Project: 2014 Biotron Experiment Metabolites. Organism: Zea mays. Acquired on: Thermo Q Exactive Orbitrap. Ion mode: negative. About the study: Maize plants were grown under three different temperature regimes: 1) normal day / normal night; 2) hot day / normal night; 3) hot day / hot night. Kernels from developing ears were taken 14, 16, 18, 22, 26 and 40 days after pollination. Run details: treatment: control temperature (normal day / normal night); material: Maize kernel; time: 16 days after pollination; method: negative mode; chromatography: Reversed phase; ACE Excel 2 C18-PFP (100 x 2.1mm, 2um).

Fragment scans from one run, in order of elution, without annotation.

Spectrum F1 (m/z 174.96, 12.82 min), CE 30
m/z, интенсивность [%]
118.966, 11
146.961, 100
174.956, 10

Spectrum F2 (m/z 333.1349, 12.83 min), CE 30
m/z, интенсивность [%]
96.960, 7
265.148, 100
266.150, 7

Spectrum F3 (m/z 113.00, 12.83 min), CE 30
m/z, интенсивность [%]
68.995, 100
84.990, 4

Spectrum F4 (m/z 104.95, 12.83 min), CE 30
m/z, интенсивность [%]
51.855, 49
76.959, 100

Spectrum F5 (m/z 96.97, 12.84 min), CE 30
m/z, интенсивность [%]
78.958, 100
96.969, 21

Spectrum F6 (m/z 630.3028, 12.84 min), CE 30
m/z, интенсивность [%]
112.986, 100

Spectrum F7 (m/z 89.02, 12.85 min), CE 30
m/z, интенсивность [%]
50.201, 2
59.013, 4
89.024, 100

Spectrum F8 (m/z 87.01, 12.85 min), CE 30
m/z, интенсивность [%]
63.519, 6
65.390, 6
67.589, 5
77.189, 5
87.008, 100

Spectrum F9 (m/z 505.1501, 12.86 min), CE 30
m/z, интенсивность [%]
96.960, 100
152.996, 4
193.778, 4
277.217, 49
279.234, 4
293.999, 4
505.150, 87

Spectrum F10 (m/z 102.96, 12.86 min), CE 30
m/z, интенсивность [%]
56.818, 17
57.412, 17
59.013, 96
73.016, 18
74.961, 100
75.323, 18

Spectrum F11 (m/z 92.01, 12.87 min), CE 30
m/z, интенсивность [%]
50.770, 11
52.240, 10
55.245, 12
65.014, 100
79.441, 12
88.403, 11

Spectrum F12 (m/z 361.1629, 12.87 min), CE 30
m/z, интенсивность [%]
192.116, 9
193.159, 100
194.163, 8
249.186, 49
250.190, 4
293.176, 46
294.179, 4
315.158, 4
315.254, 6

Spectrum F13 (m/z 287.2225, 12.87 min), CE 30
m/z, интенсивность [%]
59.013, 100
169.160, 14
209.192, 4
220.167, 4
227.202, 37
287.224, 28

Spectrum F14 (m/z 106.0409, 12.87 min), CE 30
m/z, интенсивность [%]
65.014, 36
104.040, 26
106.041, 100

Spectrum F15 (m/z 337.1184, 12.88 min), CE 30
m/z, интенсивность [%]
62.963, 27
269.131, 100
270.133, 4

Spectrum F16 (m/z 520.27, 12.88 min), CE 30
m/z, интенсивность [%]
78.958, 18
112.986, 20
152.996, 100
433.237, 7

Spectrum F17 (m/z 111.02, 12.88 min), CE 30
m/z, интенсивность [%]
59.013, 100
65.001, 5
111.020, 31

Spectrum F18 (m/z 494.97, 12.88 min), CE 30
m/z, интенсивность [%]
112.985, 6
118.993, 100
168.989, 63
222.960, 4
280.984, 4
430.974, 36

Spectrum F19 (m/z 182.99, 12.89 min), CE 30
m/z, интенсивность [%]
68.995, 25
112.985, 100

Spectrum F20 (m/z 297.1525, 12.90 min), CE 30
m/z, интенсивность [%]
73.029, 1
92.927, 1
102.956, 1
112.986, 2
171.102, 4
183.013, 3
229.177, 1
240.031, 1
297.153, 100

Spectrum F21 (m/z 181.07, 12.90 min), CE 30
m/z, интенсивность [%]
86.986, 5
101.024, 4
112.985, 100
181.072, 8

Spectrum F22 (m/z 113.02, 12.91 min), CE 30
m/z, интенсивность [%]
68.995, 100

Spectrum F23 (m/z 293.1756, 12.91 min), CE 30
m/z, интенсивность [%]
136.089, 5
192.116, 14
193.159, 100
194.164, 7
249.186, 38
293.176, 15

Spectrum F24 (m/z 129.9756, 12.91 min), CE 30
m/z, интенсивность [%]
61.988, 100

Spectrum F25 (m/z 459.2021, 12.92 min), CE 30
m/z, интенсивность [%]
186.939, 97
254.926, 97
265.147, 100
277.135, 93
363.205, 97

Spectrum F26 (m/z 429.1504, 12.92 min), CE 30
m/z, интенсивность [%]
107.099, 4
112.986, 23
192.117, 5
192.988, 5
193.159, 80
249.185, 38
257.087, 5
293.176, 100
315.158, 99
316.163, 9
383.145, 8

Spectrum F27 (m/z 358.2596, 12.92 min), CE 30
m/z, интенсивность [%]
54.608, 77
63.948, 92
73.224, 87
81.809, 80
91.022, 96
120.173, 75
138.278, 86
200.320, 82
334.844, 100

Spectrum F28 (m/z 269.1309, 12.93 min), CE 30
m/z, интенсивность [%]
62.963, 100
269.132, 84

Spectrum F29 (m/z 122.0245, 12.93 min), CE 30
m/z, интенсивность [%]
76.969, 17
94.029, 33
94.980, 100
95.014, 25
122.024, 75

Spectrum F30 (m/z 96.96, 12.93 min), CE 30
m/z, интенсивность [%]
78.958, 100
96.960, 42

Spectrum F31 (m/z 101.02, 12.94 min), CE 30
m/z, интенсивность [%]
59.013, 28
73.029, 100

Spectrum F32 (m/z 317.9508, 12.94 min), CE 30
m/z, интенсивность [%]
112.985, 100
113.989, 5

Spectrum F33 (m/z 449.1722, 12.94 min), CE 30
m/z, интенсивность [%]
62.700, 18
91.258, 18
107.300, 19
112.985, 19
239.479, 20
253.219, 100
420.745, 20

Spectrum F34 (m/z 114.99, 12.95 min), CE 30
m/z, интенсивность [%]
68.995, 100
69.998, 62
71.050, 16
72.008, 10

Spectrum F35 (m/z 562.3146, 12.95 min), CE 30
m/z, интенсивность [%]
224.069, 10
277.217, 100
278.221, 9

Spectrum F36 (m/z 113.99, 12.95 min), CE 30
m/z, интенсивность [%]
68.995, 100
84.990, 5

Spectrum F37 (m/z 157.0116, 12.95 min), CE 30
m/z, интенсивность [%]
89.024, 100

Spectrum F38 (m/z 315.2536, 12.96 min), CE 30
m/z, интенсивность [%]
141.128, 1
269.131, 1
297.243, 6
313.238, 5
315.254, 100

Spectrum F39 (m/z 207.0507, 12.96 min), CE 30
m/z, интенсивность [%]
59.013, 15
73.029, 36
101.024, 10
131.035, 5
161.045, 100

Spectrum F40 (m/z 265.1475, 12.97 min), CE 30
m/z, интенсивность [%]
96.960, 25
265.148, 100

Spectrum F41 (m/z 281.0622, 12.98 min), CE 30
m/z, интенсивность [%]
207.045, 5
261.058, 4
265.032, 100
266.034, 6
281.063, 21

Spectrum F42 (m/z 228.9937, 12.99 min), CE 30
m/z, интенсивность [%]
68.995, 8
112.985, 100
132.992, 6
182.989, 39

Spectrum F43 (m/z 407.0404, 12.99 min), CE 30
m/z, интенсивность [%]
92.110, 100
96.976, 67
104.955, 50
112.986, 48
162.103, 50
271.230, 56

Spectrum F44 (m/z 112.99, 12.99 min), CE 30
m/z, интенсивность [%]
68.995, 100
84.990, 5

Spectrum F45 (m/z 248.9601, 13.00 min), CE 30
m/z, интенсивность [%]
112.985, 100

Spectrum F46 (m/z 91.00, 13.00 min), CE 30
m/z, интенсивность [%]
71.414, 100

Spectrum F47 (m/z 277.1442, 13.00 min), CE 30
m/z, интенсивность [%]
205.159, 100
233.155, 75
277.144, 16

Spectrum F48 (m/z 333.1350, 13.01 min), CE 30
m/z, интенсивность [%]
96.960, 6
112.985, 10
265.148, 100
266.150, 6

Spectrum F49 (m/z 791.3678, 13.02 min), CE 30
m/z, интенсивность [%]
112.986, 100

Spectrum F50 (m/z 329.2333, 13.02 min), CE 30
m/z, интенсивность [%]
59.013, 7
90.932, 8
92.104, 9
174.913, 7
189.074, 7
329.234, 100

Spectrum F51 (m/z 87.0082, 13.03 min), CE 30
m/z, интенсивность [%]
53.205, 5
58.445, 5
59.530, 5
68.432, 5
68.936, 5
79.745, 5
87.008, 100

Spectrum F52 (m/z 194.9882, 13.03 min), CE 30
m/z, интенсивность [%]
52.033, 4
68.013, 5
92.110, 15
130.992, 100
135.950, 5
181.002, 29

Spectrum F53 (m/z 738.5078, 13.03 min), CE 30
m/z, интенсивность [%]
279.233, 100
280.235, 5

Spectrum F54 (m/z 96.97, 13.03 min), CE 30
m/z, интенсивность [%]
78.958, 100
96.969, 20

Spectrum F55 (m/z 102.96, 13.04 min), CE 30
m/z, интенсивность [%]
53.758, 21
56.500, 22
59.013, 87
69.922, 20
74.961, 100
88.497, 22

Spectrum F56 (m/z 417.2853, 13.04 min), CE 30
m/z, интенсивность [%]
77.942, 59
102.956, 100
121.054, 72
276.723, 85

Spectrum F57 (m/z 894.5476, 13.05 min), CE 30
m/z, интенсивность [%]
112.985, 100
113.997, 4
233.979, 4
408.901, 5
441.392, 5
528.436, 5
704.241, 5
723.417, 5
803.901, 5

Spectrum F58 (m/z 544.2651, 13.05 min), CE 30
m/z, интенсивность [%]
279.233, 100
280.236, 10

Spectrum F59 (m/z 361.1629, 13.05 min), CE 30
m/z, интенсивность [%]
86.008, 4
89.024, 4
193.159, 100
194.164, 5
236.107, 6
249.186, 40
293.176, 40
315.253, 79

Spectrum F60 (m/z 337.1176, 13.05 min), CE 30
m/z, интенсивность [%]
62.963, 23
269.131, 100
269.157, 6
270.135, 4

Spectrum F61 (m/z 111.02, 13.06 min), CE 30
m/z, интенсивность [%]
59.013, 100
111.020, 27

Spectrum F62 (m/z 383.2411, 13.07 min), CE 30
m/z, интенсивность [%]
315.253, 100
316.258, 9
335.220, 10
337.236, 24

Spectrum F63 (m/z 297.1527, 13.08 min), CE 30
m/z, интенсивность [%]
50.979, 1
92.928, 1
112.985, 4
184.018, 1
208.180, 2
297.152, 100

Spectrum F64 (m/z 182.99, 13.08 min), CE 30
m/z, интенсивность [%]
68.995, 25
112.985, 100

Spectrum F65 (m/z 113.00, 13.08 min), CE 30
m/z, интенсивность [%]
68.995, 100
84.990, 4

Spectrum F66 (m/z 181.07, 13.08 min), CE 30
m/z, интенсивность [%]
68.995, 5
86.986, 7
112.985, 100
181.072, 9

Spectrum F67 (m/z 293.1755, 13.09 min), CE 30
m/z, интенсивность [%]
136.089, 4
192.116, 14
193.159, 100
194.163, 5
221.155, 8
236.105, 8
249.186, 41
293.176, 16

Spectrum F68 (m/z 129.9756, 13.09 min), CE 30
m/z, интенсивность [%]
61.988, 100

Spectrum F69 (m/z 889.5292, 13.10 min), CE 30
m/z, интенсивность [%]
68.995, 20
112.986, 100

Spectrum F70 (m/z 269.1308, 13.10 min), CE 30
m/z, интенсивность [%]
62.963, 100
269.131, 99

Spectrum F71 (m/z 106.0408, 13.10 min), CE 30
m/z, интенсивность [%]
50.194, 15
57.687, 15
65.014, 28
106.041, 100

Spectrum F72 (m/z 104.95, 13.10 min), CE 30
m/z, интенсивность [%]
55.422, 84
76.596, 85
76.958, 100
87.436, 93

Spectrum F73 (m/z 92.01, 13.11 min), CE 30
m/z, интенсивность [%]
60.347, 13
65.014, 100
74.551, 16
85.738, 13

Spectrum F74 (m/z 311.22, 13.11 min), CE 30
m/z, интенсивность [%]
59.013, 8
146.961, 26
171.102, 6
174.956, 100
223.207, 10
293.211, 19
311.223, 64

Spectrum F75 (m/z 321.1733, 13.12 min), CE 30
m/z, интенсивность [%]
71.013, 5
80.965, 100
321.173, 14

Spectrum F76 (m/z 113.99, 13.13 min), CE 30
m/z, интенсивность [%]
68.995, 100
84.990, 5

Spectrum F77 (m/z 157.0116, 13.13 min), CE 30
m/z, интенсивность [%]
89.024, 100

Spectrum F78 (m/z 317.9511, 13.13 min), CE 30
m/z, интенсивность [%]
112.986, 100
113.989, 4

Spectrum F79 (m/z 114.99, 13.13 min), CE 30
m/z, интенсивность [%]
68.995, 100
69.998, 79
71.013, 16
76.062, 11
89.014, 12

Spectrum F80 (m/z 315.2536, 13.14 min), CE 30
m/z, интенсивность [%]
297.243, 7
313.239, 3
315.254, 100

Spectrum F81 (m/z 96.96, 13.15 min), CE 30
m/z, интенсивность [%]
78.958, 100
96.960, 44

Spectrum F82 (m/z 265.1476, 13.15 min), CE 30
m/z, интенсивность [%]
96.960, 26
112.985, 1
265.148, 100

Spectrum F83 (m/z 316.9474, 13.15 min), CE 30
m/z, интенсивность [%]
112.986, 100

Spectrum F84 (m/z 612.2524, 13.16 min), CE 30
m/z, интенсивность [%]
196.038, 11
279.232, 100
280.236, 10
476.276, 22

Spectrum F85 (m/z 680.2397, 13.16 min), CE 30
m/z, интенсивность [%]
112.986, 10
196.038, 15
279.233, 100
280.236, 11
476.278, 29
477.282, 5

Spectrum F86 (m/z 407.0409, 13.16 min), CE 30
m/z, интенсивность [%]
97.069, 78
239.943, 76
339.258, 100
339.958, 81

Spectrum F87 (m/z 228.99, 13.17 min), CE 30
m/z, интенсивность [%]
68.995, 8
112.985, 100
182.989, 39

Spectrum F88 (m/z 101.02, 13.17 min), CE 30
m/z, интенсивность [%]
57.034, 15
59.013, 24
71.013, 13
73.029, 100
101.024, 57

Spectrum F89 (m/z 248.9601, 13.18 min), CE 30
m/z, интенсивность [%]
112.986, 100

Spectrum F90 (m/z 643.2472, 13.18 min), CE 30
m/z, интенсивность [%]
152.996, 12
227.032, 9
279.233, 100
280.238, 10
507.275, 38

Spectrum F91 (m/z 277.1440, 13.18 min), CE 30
m/z, интенсивность [%]
79.957, 9
105.007, 5
205.159, 100
233.155, 70
245.918, 6
277.144, 12
